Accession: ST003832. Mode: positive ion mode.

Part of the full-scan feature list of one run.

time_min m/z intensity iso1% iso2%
0.43 171.149 7.4e5 - -
1.47 904.590 1.5e6 46 26
1.47 790.560 1.3e6 48 33
1.47 902.393 1.0e6 61 17
1.47 627.534 7.8e5 37 24
1.47 885.366 7.0e5 41 -
1.49 752.556 1.5e6 57 20
1.49 724.526 9.8e5 46 18
1.49 750.540 6.0e5 57 -
1.49 794.567 5.4e5 53 -
1.52 810.599 1.3e7 48 30
1.52 808.583 1.2e7 51 -
1.52 788.613 1.1e7 47 13
1.52 391.284 3.6e6 25 -
1.52 832.584 3.5e6 50 -
1.52 806.568 3.0e6 45 -
1.52 834.599 2.9e6 54 -
1.52 836.613 2.8e6 49 -
1.52 768.551 2.7e6 49 25
1.52 746.568 2.2e6 50 -
1.52 856.583 1.4e6 57 -
1.52 838.628 1.3e6 41 29
1.52 766.536 1.2e6 54 -
1.52 858.598 1.2e6 47 -
1.52 854.567 1.2e6 57 -
1.52 772.619 1.1e6 - -
1.52 149.023 8.2e5 8 -
1.52 860.613 7.8e5 45 -
1.52 796.582 6.0e5 62 -
1.52 89.842 5.7e5 - -
1.52 800.614 5.6e5 - -
1.54 786.599 2.4e7 49 -
1.54 782.568 8.4e6 49 -
1.54 784.583 5.8e6 48 -
1.54 796.619 3.7e6 53 25
1.54 794.604 3.1e6 49 -
1.54 768.588 3.1e6 55 -
1.54 830.568 2.0e6 48 -
1.54 384.772 1.7e6 56 -
1.54 814.630 1.6e6 49 18
1.54 780.552 1.4e6 57 -
1.54 87.399 1.2e6 6 -
1.54 744.553 1.2e6 45 -
1.54 716.558 7.0e5 51 -
1.54 90.066 5.8e5 - -
1.57 760.583 3.2e7 47 13
1.57 732.553 1.4e7 46 19
1.57 758.567 1.0e7 49 -
1.57 746.605 3.4e6 47 -
1.57 706.537 2.2e6 41 12
1.57 730.537 1.8e6 43 -
1.57 84.508 1.6e6 5 -
1.57 772.583 1.4e6 55 -
1.57 744.589 1.3e6 44 -
1.57 766.572 1.2e6 47 -
1.57 756.552 1.2e6 49 -
1.57 774.598 1.1e6 60 -
1.57 256.850 1.0e6 53 -
1.57 184.073 1.0e6 - -
1.57 774.635 9.6e5 48 16
1.57 792.589 8.6e5 - -
1.57 84.620 7.3e5 - -
1.57 81.394 7.0e5 - -
1.57 718.537 5.8e5 - -
1.57 87.511 5.8e5 - -
1.57 862.626 5.7e5 50 -
1.57 122.096 5.3e5 - -
1.57 84.284 5.2e5 - -
1.59 718.573 2.5e6 51 20
1.59 773.623 5.6e5 - -
1.62 393.285 1.4e7 22 3
1.62 376.259 5.2e6 20 3
1.62 704.523 9.9e5 43 -
1.62 352.160 9.1e5 17 -
1.64 703.573 5.9e6 42 11
1.64 434.312 3.8e6 25 4
1.64 243.183 1.9e6 35 -
1.64 701.556 8.1e5 50 -
1.64 748.614 5.2e5 - -
1.79 118.086 1.4e6 - -
1.79 524.371 8.2e5 28 -
2.07 335.105 2.9e6 16 5
2.07 160.043 1.9e6 7 5
2.07 228.196 9.6e5 15 -
2.10 176.071 7.9e5 - -
2.12 226.180 2.0e6 16 -
2.12 244.190 1.5e6 13 -
2.20 157.135 6.9e5 11 -
2.20 251.175 5.2e5 20 -
2.25 500.141 5.2e5 16 -
2.27 424.125 2.8e6 16 -
2.27 440.120 2.8e6 16 3
2.27 310.248 5.5e5 18 -
2.33 429.080 9.0e5 17 -
2.33 439.124 7.1e5 - -
2.33 423.129 6.8e5 - -
2.35 445.075 5.5e5 16 -
2.35 239.149 5.4e5 12 -
2.45 195.123 2.0e6 9 -
2.50 199.071 8.9e5 10 -
